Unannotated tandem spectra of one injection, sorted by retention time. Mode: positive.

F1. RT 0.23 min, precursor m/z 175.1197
m/e	175.1180	130.0983	116.0722	84.0826	71.0717	70.0662	60.0565
Abundance	9	29	16	3	4	100	6

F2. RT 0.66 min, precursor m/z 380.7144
m/e	371.2296	260.1958	258.1086	253.0771	252.0730	240.0972	234.0630	214.1556	206.0676	201.0885	192.0521	188.0569	173.0919	162.0776	155.0811	148.0611	147.1133	145.0973	136.0622	130.0865	129.1012	129.0664	110.0609	102.0551	101.0713	100.0759	84.0824	84.0449
Abundance	2	2	2	4	100	2	15	1	11	2	16	15	5	25	4	2	3	7	13	2	2	2	2	2	2	1	1	2

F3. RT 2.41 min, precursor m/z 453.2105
m/e	359.1205	344.2122	343.2092	326.1836	313.1159	288.0827	272.1720	256.1466	255.1458	244.0930	231.0622	216.0995	212.1399	205.0980	191.1185	178.1060	177.1029	175.1195	173.0566	159.0770	158.0922	145.0606	140.0823	136.0755	129.0660	121.0852	120.0809	70.0653
Abundance	7	5	23	5	3	16	11	7	38	8	5	3	3	15	3	10	74	13	7	3	5	3	6	4	5	8	100	4

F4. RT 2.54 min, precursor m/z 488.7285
m/e	459.2384	458.2368	359.1203	344.2110	343.2096	326.1832	288.0835	276.1352	272.1729	256.1485	255.1457	244.0934	231.0616	230.1495	219.1133	212.1395	205.0978	191.1185	177.1027	175.1194	173.0561	158.0926	140.0819	129.0661	121.0846	120.0811	115.0866	101.0710
Abundance	3	12	5	4	24	4	10	7	9	5	31	4	2	2	2	2	5	5	14	11	5	4	3	5	9	100	2	2

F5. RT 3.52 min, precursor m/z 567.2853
m/e	550.3354	438.2543	437.2513	419.2405	350.1821	350.1359	341.2004	340.1993	332.1251	306.1566	293.1137	292.1299	266.1227	265.1190	236.1220	235.1193	221.0930	209.1039	207.1247	202.0867	193.0976	166.0616	137.0792	136.0759	119.0496	110.0717	102.0553	91.0548
Abundance	3	6	24	4	4	8	2	14	3	6	11	7	4	26	5	32	9	6	10	3	7	8	10	100	4	6	2	2

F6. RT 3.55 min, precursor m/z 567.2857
m/e	438.2553	437.2522	419.2385	350.1830	350.1358	340.1978	306.1555	293.1152	292.1289	266.1230	265.1190	260.1402	236.1203	235.1194	221.0927	215.1405	209.1041	207.1231	201.1092	193.0978	169.0978	166.0624	137.0787	136.0757	120.0807	119.0489	110.0713	86.0970
Abundance	6	20	4	4	8	12	6	10	7	4	22	5	4	33	8	4	5	9	3	6	4	8	10	100	7	4	9	5

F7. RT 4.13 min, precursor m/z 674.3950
m/e	506.3322	498.2920	480.2785	463.2694	462.2662	444.2083	426.1969	359.2636	338.2530	337.2524	331.1249	319.2416	286.1758	261.1598	246.1813	227.1411	216.1418	215.1384	208.0625	188.1470	187.1443	187.1089	185.1293	157.1328	147.1140	126.0210	101.0705	86.0963
Abundance	3	4	18	14	100	3	4	3	4	27	4	6	10	3	2	3	3	23	3	6	46	3	4	5	5	5	3	4

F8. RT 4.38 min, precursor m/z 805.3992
m/e	802.4875	718.3201	717.3163	699.3574	698.8535	698.3528	554.2491	498.2859	481.2813	480.2759	475.2527	464.2684	463.2699	462.2672	425.2156	363.1736	362.1721	337.2531	319.2400	317.1490	261.1607	233.1660	216.1066	215.1030	188.1113	187.1083	121.0834	120.0809
Abundance	7	8	19	6	9	6	12	6	10	22	8	9	34	100	14	11	54	27	6	7	13	26	7	73	6	46	6	75

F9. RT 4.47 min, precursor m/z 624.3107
m/e	622.0275	558.0148	541.0088	540.0053	477.9894	475.9944	455.9857	415.9705	413.9749	393.9702	351.9589	331.9527	247.1101	120.0803
Abundance	100	4	1	12	4	2	2	1	2	2	1	1	2	1

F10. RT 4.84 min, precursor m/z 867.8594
m/e	867.8610	828.3431	827.3384	768.8069	768.3043	767.8008	681.2754	680.2745	567.1903	562.2200	509.1759	481.1768	452.1610	449.1683	447.1873	378.1302	363.1030	362.1022	359.2591	351.1127	341.2415	247.0764	202.1277	201.1232	174.1325	173.1280	120.0814	104.0519
Abundance	15	5	13	4	8	6	7	11	19	4	4	5	8	4	5	6	4	24	6	7	5	6	5	56	8	100	7	8

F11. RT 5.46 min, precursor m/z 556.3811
m/e	556.3796	542.3195	538.3706	525.2710	454.2406	385.3398	365.3228	333.1603	297.2027	274.1468	273.1356	272.1348	268.2280	255.1078	238.0795	211.2024	203.1025	199.1452	184.0740	175.1196	158.0937	145.0988	141.0186	112.0854	104.1081
Abundance	100	12	6	7	11	5	6	7	6	5	6	11	8	9	7	7	5	6	29	10	8	5	6	6	6

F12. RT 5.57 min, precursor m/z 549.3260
m/e	549.3281	449.2622	440.2567	431.2466	375.2475	357.2403	291.0892	287.1430	255.0988	248.0987	247.0940	217.0858	216.0762	211.1705	206.1228	205.1237	193.1580	191.1073	177.0907	176.0795	175.0760	165.0909	152.0794	151.0753	147.1136	141.0194	120.0829
Abundance	4	4	21	7	3	10	19	3	5	3	11	22	8	7	4	16	9	38	11	5	20	6	8	100	5	3	5

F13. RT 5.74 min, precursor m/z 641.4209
m/e	467.3160	429.3411	427.3596	413.3719	412.3658	411.3623	411.3246	325.1270	189.1282	187.0750	165.0921	163.1088	150.0997	149.0960	109.0992
Abundance	1	2	1	1	4	15	4	3	5	3	1	1	11	100	1

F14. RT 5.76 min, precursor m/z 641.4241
m/e	468.3175	467.3114	446.3555	429.3753	427.3584	426.3437	412.3631	411.3635	403.3155	355.3013	325.1289	191.1046	189.1264	166.0850	165.0880	163.1129	151.1040	151.0777	150.1006	149.0962	137.1316	129.1046
Abundance	2	3	3	2	2	2	7	15	2	2	2	2	6	2	4	2	2	3	11	100	2	2

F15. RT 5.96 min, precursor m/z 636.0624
m/e	634.4327	633.3589	622.2999	427.3585	425.3457	341.1226	166.0972	165.0904	151.0773	149.0965	137.1313	123.1139	120.0789	110.0698
Abundance	6	6	5	13	6	8	6	100	9	25	5	5	7	5

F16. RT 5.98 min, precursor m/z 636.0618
m/e	633.3655	459.3356	428.3626	427.3595	341.1230	295.2362	166.0951	165.0914	165.0534	159.0925	159.0311	149.0971	141.0154	136.0755	109.1017
Abundance	4	4	3	6	12	4	9	100	6	3	3	14	5	6	4

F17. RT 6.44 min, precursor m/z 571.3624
m/e	498.3624	497.3590	496.3544	449.1996	313.2690	293.0961	292.0878	291.0868	273.0753	257.1195	257.0847	249.1051	248.1004	247.0961	245.0821	229.0877	218.0899	217.0861	216.0795	215.0743	189.0903	175.0751	165.0912	151.0746	121.1001
Abundance	2	13	36	1	2	2	3	30	4	2	3	2	5	54	2	2	11	100	27	1	1	5	1	2	1

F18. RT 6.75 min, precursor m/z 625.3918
m/e	625.3906	623.3535	623.0323	622.0276	558.0149	541.0093	540.0063	477.9888	475.9940	455.9884	429.3353	415.9742	413.9761	393.9697	351.9612	331.9505	289.9433	165.0550
Abundance	5	1	25	100	5	2	13	5	3	3	2	2	2	2	1	1	1	1

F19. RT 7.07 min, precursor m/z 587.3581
m/e	569.3458	551.3390	514.3568	513.3547	512.3491	496.3444	495.3421	494.3362	466.3368	293.0960	292.0909	291.0872	274.0819	273.0770	257.1182	257.0824	248.0999	247.0965	245.0795	218.0898	217.0862	216.0785	215.0690	204.0787	201.0888	175.0745	151.0760	148.0054
Abundance	2	2	2	24	46	1	5	9	2	1	10	44	4	6	1	2	7	53	3	13	100	24	2	1	3	3	2	1

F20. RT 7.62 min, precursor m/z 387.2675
m/e	387.2705	361.2045	344.1960	343.1953	338.2064	337.2048	319.1945	286.2432	285.2469	284.2426	267.2143	250.2524	238.2537	227.2568	226.2529	209.1193	181.1069	172.1029	167.0244	162.0257	149.0127	131.0017	130.0486	116.0520	116.0159	112.0402	99.0258	95.0862
Abundance	11	9	8	20	4	18	5	4	14	100	8	5	11	5	37	5	18	8	6	4	22	15	5	10	11	4	4	6

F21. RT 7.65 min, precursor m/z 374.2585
m/e	374.2563	355.2147	339.2087	338.2075	337.2051	320.1999	319.1961	263.2383	245.2217	223.0454	206.1231	197.1235	167.0254	163.1502	149.0119	147.1158	133.1009	131.0017	123.1165	121.1016	112.0283	109.1013	107.0844	95.0852	81.0713	69.0709
Abundance	2	12	5	17	100	7	31	4	3	2	5	6	9	2	30	2	4	20	2	3	4	5	3	4	4	2

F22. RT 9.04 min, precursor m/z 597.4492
m/e	597.4482	595.4321	319.2266	318.2202
Abundance	100	58	4	5

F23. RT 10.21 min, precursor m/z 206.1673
m/e	192.1504	191.1442	175.1105	163.1110	147.0803	107.0488
Abundance	8	100	15	11	9	5

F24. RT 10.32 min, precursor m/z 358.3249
m/e	344.3008	343.2985	273.2221	220.1788	219.1746	205.1612	203.1469
Abundance	5	15	20	15	100	10	12

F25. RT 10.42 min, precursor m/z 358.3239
m/e	358.3274	344.3066	343.3009	273.2201	220.1785	219.1747	217.1636	205.1599	203.1440	163.1130	161.0956	115.9649
Abundance	3	5	13	8	15	100	3	6	20	4	5	5

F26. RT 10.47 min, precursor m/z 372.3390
m/e	234.1927	233.1892	232.1840	231.1743	218.1585	217.1586
Abundance	18	100	4	4	5	29

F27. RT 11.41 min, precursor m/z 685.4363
m/e	685.4376
Abundance	100

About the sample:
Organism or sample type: Mus musculus
Acquired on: impact
Preparation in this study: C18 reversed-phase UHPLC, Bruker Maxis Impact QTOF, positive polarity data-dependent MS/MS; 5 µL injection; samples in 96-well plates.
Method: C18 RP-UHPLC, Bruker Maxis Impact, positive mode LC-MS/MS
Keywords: GNPS, Metabolomics, mus musculus
Repository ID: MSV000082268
